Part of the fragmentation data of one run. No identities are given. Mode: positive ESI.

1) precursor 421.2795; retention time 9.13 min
strong (>30%): 105.070 110.122 123.084 135.117 142.833 173.129 197.128 200.078 215.269 222.129 223.152 265.157 277.160 283.207 288.926 297.200 319.235 361.252 401.288 402.282 419.262 419.299

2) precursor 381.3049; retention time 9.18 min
strong (>30%): 107.967 109.101 115.943 127.112 169.166 195.978 226.949 231.059 287.075 338.142 346.127 354.786 360.330 369.199 379.260
medium (5-30%): 119.083 135.121 173.132 184.112 239.247 257.159 299.227

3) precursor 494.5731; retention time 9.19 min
strong (>30%): 494.566
medium (5-30%): 184.889 220.942 226.963 263.114 263.139 283.314 288.925 309.877 325.133 326.283 358.097 381.294 382.316 421.807 447.798 451.297 455.122 456.130 475.386 490.714 491.308

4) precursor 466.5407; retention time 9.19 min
strong (>30%): 466.537
medium (5-30%): 73.884 145.104 161.135 172.146 179.000 183.076 213.006 226.947 233.054 242.175 243.288 262.927 288.686 313.214 351.125 391.229 397.240 424.297 441.164 464.308 464.959

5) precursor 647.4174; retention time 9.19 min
strong (>30%): 647.413
medium (5-30%): 173.093 197.088 209.059 218.164 230.128 235.179 243.947 308.173 327.222 333.239 387.286 444.238 451.267 460.301 517.398 527.841 601.349 603.377 605.367 631.417 639.600

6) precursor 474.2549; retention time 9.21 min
strong (>30%): 171.006 355.187 384.228 411.250 412.253 416.221
medium (5-30%): 151.113 167.096 227.107 228.113 256.144 271.123 301.142 312.211 313.214 356.192 383.225 385.231 398.243 399.212 399.235 417.224

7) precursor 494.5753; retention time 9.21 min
strong (>30%): 113.131 178.976 189.161 220.939 226.947 227.190 251.132 288.918 299.096 334.134 370.258 373.171 380.877 429.374 445.207 452.180 453.773 457.435 461.282 476.401 479.377 491.300

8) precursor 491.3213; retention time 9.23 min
strong (>30%): 67.976 226.146 226.948 231.082 241.175 261.016 272.119 288.926 295.219 319.266 356.882 361.181 377.215 381.298 394.688 453.343 455.122 474.332 487.249 489.305 489.345 489.399

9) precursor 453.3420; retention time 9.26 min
strong (>30%): 233.151 301.213 395.291 435.323 436.328
medium (5-30%): 165.091 215.141 228.149 283.202 285.178 295.206 296.208 302.215 313.217 327.225 353.243 381.276 396.294 421.306 422.309 437.342 451.309

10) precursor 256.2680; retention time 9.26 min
strong (>30%): 51.929 138.017 151.162 164.960 166.803 175.143 176.156 178.989 179.141 182.895 183.911 185.120 185.871 188.977 203.090 213.058 214.915 223.130 232.066 238.250

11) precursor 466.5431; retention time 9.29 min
strong (>30%): 133.030 133.099 155.039 159.077 196.203 211.147 219.173 224.157 227.174 231.118 236.067 288.908 317.171 345.200 369.207 400.363 419.324 424.192 426.191 452.314 463.280 464.347

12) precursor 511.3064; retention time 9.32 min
strong (>30%): 192.217 226.959 242.918 261.193 262.159 265.148 273.145 275.120 276.107 306.898 331.244 372.813 395.155 433.330 440.532 441.293 462.215 465.370 470.243 508.560 509.326 509.554

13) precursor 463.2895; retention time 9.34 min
strong (>30%): 135.084 149.051 178.059 215.112 228.130 255.133 295.055 336.190 345.719 361.328 369.868 375.239 385.235 392.218 407.213 415.219 419.325 433.294 444.280 446.354 461.290 461.754

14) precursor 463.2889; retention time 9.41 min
strong (>30%): 461.324
weak (<5%): 219.094 407.214

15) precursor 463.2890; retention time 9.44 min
strong (>30%): 461.323
medium (5-30%): 419.323 421.269

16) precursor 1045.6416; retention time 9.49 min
strong (>30%): 191.071 201.126 226.951 259.166 273.107 301.182 303.133 312.133 325.211 383.175 409.206 430.920 435.323 509.237 511.289 535.309 589.168 615.338 719.104 736.307 770.863 976.750

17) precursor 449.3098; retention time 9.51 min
strong (>30%): 285.178 337.181 392.229 393.237 394.246 447.290
medium (5-30%): 121.100 133.881 176.080 217.120 233.148 252.136 271.256 275.224 297.220 377.208 391.260 395.309 403.291 435.183 435.323 447.244

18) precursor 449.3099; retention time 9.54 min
strong (>30%): 392.227 393.238 447.282
medium (5-30%): 147.117 193.175 226.952 229.136 235.156 254.140 259.162 259.232 317.077 337.175 338.186 377.202 378.222 394.244 395.239 401.365 417.262 419.257 435.317

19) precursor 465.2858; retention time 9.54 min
strong (>30%): 409.209 459.161 463.280
medium (5-30%): 145.101 214.247 223.064 226.950 231.135 247.173 255.131 285.221 288.204 323.786 329.134 337.169 410.238 411.209 436.295 446.847 449.312 453.745 462.379

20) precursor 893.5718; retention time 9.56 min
strong (>30%): 539.238 540.244
medium (5-30%): 175.151 226.959 391.121 409.232 449.311 453.332 458.128 463.285 465.275 466.283 466.290 467.281 467.535 541.246 570.265 572.270 573.265 615.259 616.261 794.320

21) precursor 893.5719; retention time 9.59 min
strong (>30%): 539.242
medium (5-30%): 242.921 362.920 418.871 453.340 463.276 464.287 465.292 466.286 466.534 467.321 538.226 540.239 541.249 583.230 584.247 615.254 616.266
weak (<5%): 55.945 226.955 318.143 651.320

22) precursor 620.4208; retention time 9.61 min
strong (>30%): 620.412
medium (5-30%): 166.130 171.089 216.157 226.951 340.189 411.320 417.259 553.396 602.850 617.495 618.421
weak (<5%): 149.133 177.087 211.156 227.951 325.160 333.242 494.395 523.380 610.936 617.934

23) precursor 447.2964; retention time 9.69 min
strong (>30%): 107.966 137.060 172.836 173.057 189.133 213.125 229.116 235.142 238.181 242.930 259.024 259.147 262.110 273.164 351.259 368.813 402.305 410.232 411.342 437.766 440.398 445.368

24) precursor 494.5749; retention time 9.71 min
strong (>30%): 101.938 135.084 158.963 189.144 226.951 234.145 246.130 255.116 270.319 282.707 288.921 292.921 309.224 318.722 356.910 362.927 447.350 467.080 477.356 487.771 491.349 492.551

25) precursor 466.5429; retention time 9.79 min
strong (>30%): 160.971 168.928 173.058 193.018 209.125 239.148 253.190 295.195 298.277 302.195 329.977 346.934 354.264 354.823 369.840 393.152 401.306 409.207 409.314 423.308 457.205 464.346

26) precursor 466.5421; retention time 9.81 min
strong (>30%): 109.101 138.082 187.111 221.034 228.232 278.105 288.919 309.225 311.195 317.221 357.953 394.230 416.371 420.291 423.263 425.181 425.309 445.337 457.861 461.770 463.295 464.374

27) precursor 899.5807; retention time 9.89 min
strong (>30%): 204.111 226.099 226.955 230.128 259.131 285.183 295.129 296.131 301.181 313.178 329.199 363.189 364.193 389.175 397.237 540.248 575.267 603.399 617.249 627.410 895.571 896.557

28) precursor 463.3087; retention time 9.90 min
strong (>30%): 125.057 355.051 384.227 417.263
medium (5-30%): 105.068 135.086 139.024 173.016 180.069 191.062 242.289 263.203 329.222 335.270 351.225 390.213 397.232 410.147 419.287 426.837 432.274 461.321

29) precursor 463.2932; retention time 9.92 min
strong (>30%): 158.957 167.091 221.081 225.040 226.955 231.179 239.191 270.309 353.272 385.323 397.235 406.259 419.269 419.320 421.307 425.234 437.974 461.276 461.287 461.748

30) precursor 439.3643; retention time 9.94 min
strong (>30%): 149.093 163.115 301.217 437.339
medium (5-30%): 131.086 137.986 149.122 149.140 161.130 170.107 217.197 219.167 226.956 229.198 233.160 261.215 262.142 275.270 287.232 424.947 436.332 436.488

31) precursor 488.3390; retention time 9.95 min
strong (>30%): 135.976 142.956 216.919 265.099 283.102 288.928 352.322 352.892 409.160 411.293 413.136 417.801 447.282 449.291 457.353 477.356 477.848 481.265 485.337 485.390 485.865 486.480

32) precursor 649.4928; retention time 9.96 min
strong (>30%): 226.953 228.150 362.928 430.306 562.451 601.445 631.463 647.460
medium (5-30%): 121.108 203.879 327.224 416.285 423.237 429.294 442.874 480.363 497.341 498.340 619.440 632.476 633.466 645.472

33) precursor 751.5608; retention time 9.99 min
strong (>30%): 749.530
medium (5-30%): 228.153 236.147 313.218 315.226 327.235 345.209 359.224 367.258 414.269 427.296 428.281 479.344 481.321 561.414 633.429 683.442 709.372 710.382 711.360 712.380 747.514

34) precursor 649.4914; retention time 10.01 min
strong (>30%): 329.207 411.290 429.294 430.302 430.911 463.325 617.456 631.473 646.481 647.399 647.435 647.489
medium (5-30%): 143.088 226.951 233.154 311.197 313.219 343.214 480.791 613.477 618.449 632.465

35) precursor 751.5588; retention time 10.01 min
strong (>30%): 229.121 313.213 749.536
medium (5-30%): 161.053 177.085 197.078 219.135 245.152 273.173 286.189 311.197 328.202 343.220 366.903 416.376 461.295 633.451 709.346 709.380 710.392 711.385 712.391

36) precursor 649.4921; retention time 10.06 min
strong (>30%): 226.951 260.180 631.468 647.421 647.458
medium (5-30%): 362.928 397.266 411.286 429.305 453.331 479.354 481.337 524.292 533.390 549.376 561.453 614.448 616.458 632.473 646.428 646.469 647.537

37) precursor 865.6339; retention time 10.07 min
strong (>30%): 533.253 592.266 593.275
weak (<5%): 594.276

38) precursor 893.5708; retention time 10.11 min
strong (>30%): 539.242 540.244
medium (5-30%): 226.949 363.186 541.244 583.223 615.257
weak (<5%): 295.126 542.269 556.231 571.265

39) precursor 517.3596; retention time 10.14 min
strong (>30%): 193.032 221.122 227.177 276.344 361.188 397.346 446.311 449.319 473.311 515.359
medium (5-30%): 137.183 173.131 199.147 207.032 242.927 281.043 299.064 332.923 349.768 441.254 473.035 475.254

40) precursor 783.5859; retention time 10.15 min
strong (>30%): 393.297 413.265
medium (5-30%): 394.302 395.303 414.270
weak (<5%): 301.138

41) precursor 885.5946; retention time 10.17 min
strong (>30%): 413.267 494.566 495.301 496.305
medium (5-30%): 414.270 495.567 497.307 533.259 534.261 606.277 607.295 608.297 883.566 885.586
weak (<5%): 496.568

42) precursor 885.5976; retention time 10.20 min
strong (>30%): 413.265 494.565 495.300 495.568 496.310 607.292 608.288 883.576 885.591
medium (5-30%): 226.949 315.908 345.202 409.283 422.286 492.552 493.328 498.345 498.896 533.253 547.277 606.284 881.569

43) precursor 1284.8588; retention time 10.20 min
strong (>30%): 615.250 893.557 894.560
medium (5-30%): 132.987 184.918 239.103 267.139 379.166 430.918 465.208 537.248 539.251 539.319 540.245 565.371 571.273 583.222 616.262 893.694 895.558 1040.726 1230.731

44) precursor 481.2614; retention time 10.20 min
strong (>30%): 413.268 414.269
medium (5-30%): 159.120 196.971 215.185 233.175 241.203 256.272 289.123 330.148 367.327 398.856 407.288 415.273 441.302 442.310 445.338 463.311 478.276 478.337 479.318 479.391

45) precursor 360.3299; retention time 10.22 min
strong (>30%): 154.081 158.961 226.954
medium (5-30%): 108.086 149.055 154.024 160.128 237.175 248.292 261.121 267.225 303.007 312.660 318.270 323.858 339.906 358.223

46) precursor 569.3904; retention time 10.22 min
strong (>30%): 115.055 134.820 135.076 158.961 183.118 207.992 213.133 226.954 228.959 259.935 294.935 356.300 360.334 362.927 363.911 365.279 430.913 432.906 457.263 513.067 529.105 567.314

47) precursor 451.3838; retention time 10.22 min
strong (>30%): 413.265
medium (5-30%): 137.064 187.107 189.017 269.132 405.239 414.268
weak (<5%): 230.159 248.992 279.776 313.149 345.166 350.806 413.892 430.978 449.331

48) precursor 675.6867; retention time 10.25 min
strong (>30%): 338.339
medium (5-30%): 95.087 159.119 163.106 175.106 197.137 198.064 201.089 215.096 226.952 235.099 258.164 268.134 272.112 321.309 322.341 339.344 357.285 413.275 660.549 672.474 673.437

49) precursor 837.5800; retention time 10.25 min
strong (>30%): 226.953 413.263 445.324 447.286 448.289
medium (5-30%): 237.065 294.933 318.263 353.698 410.489 414.264 415.260 430.918 439.979 449.298 498.904 499.311 520.338 566.885 634.848 702.869 834.474

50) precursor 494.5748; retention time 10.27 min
strong (>30%): 226.948 270.318 305.164 360.319
medium (5-30%): 174.113 191.107 227.955 265.894 288.919 304.994 318.811 334.939 356.809 361.782 414.253 430.918 447.785 448.855 451.241 489.395 490.232 492.551

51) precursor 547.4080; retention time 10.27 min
strong (>30%): 193.012 305.138
medium (5-30%): 138.101 165.019 185.063 211.026 217.186 232.136 252.184 306.138 307.152 323.151 324.149 413.267 414.267 430.835 435.293 436.269 445.291 510.840 512.281 545.365

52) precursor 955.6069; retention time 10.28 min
strong (>30%): 413.266 569.382
medium (5-30%): 301.140 414.274 570.383
weak (<5%): 457.266

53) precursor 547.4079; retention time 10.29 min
strong (>30%): 193.015 305.141 306.142
medium (5-30%): 167.143 181.014 189.162 194.016 211.036 226.966 279.019 305.851 307.148 308.156 323.152 361.276 365.720 413.271 447.283 459.329 503.299 545.373 545.469

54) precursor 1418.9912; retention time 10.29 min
strong (>30%): 871.580 872.580
medium (5-30%): 593.281 594.276 873.582

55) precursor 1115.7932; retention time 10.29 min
strong (>30%): 569.381 570.390
medium (5-30%): 198.048 231.065 339.226 409.336 413.259 431.926 442.897 457.254 539.247 565.178 566.375 567.352 568.281 569.450 570.478 571.396 572.399 615.243 771.454 1113.727

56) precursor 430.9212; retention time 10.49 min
strong (>30%): 226.953
medium (5-30%): 158.965 184.893 217.198 227.958 228.964 357.243 362.929 428.288 428.741 429.327
weak (<5%): 135.043 139.121 189.090 248.899 294.942 295.079 320.858 361.276 392.869

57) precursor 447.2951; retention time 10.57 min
strong (>30%): 106.951 158.956 173.128 178.989 190.161 231.006 242.922 256.867 259.025 259.124 261.150 269.005 278.070 291.213 314.845 375.187 379.250 391.227 403.850 417.243 431.342 444.823

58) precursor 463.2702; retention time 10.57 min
strong (>30%): 152.071 158.966 186.060 195.011 214.256 226.956 242.285 266.331 277.072 301.302 323.762 378.150 381.925 393.210 421.307 421.359 425.804 447.286 459.940 460.325 461.254 461.362

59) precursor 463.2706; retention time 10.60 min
strong (>30%): 90.983 226.951 227.961 228.903 245.201 247.951 261.257 289.055 421.333 460.770 461.309
medium (5-30%): 196.114 242.273 315.271 352.103 362.346 460.369

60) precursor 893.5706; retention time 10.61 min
strong (>30%): 539.241 540.244
medium (5-30%): 158.965 226.954 466.526 541.247 583.231 615.258 616.262
weak (<5%): 467.539

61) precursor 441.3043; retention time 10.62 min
strong (>30%): 119.161 121.102 164.191 171.035 226.958 231.222 301.739 306.889 307.188 315.152 362.357 366.335 380.248 409.165 420.283 425.299 426.291 432.929 438.379 438.518 439.284 439.503

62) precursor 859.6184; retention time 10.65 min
strong (>30%): 441.297
medium (5-30%): 150.087 210.965 217.121 244.923 263.132 362.945 431.922 438.505 439.286 442.300 443.294 444.317 496.580 521.379 544.211 585.381 660.776 761.722 791.249 857.552 857.688

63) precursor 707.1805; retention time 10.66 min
strong (>30%): 158.964 226.953 243.141 267.893 294.938 362.922 427.112 430.911 431.925 439.279 569.381 571.400 572.392 615.481 641.463 671.967 673.516 689.511 689.556 704.481 705.367 705.478

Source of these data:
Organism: Cyanobacteria
MS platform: maXis
Preparation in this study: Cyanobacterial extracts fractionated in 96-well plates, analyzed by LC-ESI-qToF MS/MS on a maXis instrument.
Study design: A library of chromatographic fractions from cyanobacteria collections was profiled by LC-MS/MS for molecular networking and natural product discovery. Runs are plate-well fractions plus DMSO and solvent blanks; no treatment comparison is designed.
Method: LC-ESI-qToF MS/MS, maXis
Data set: Cyanobacteria
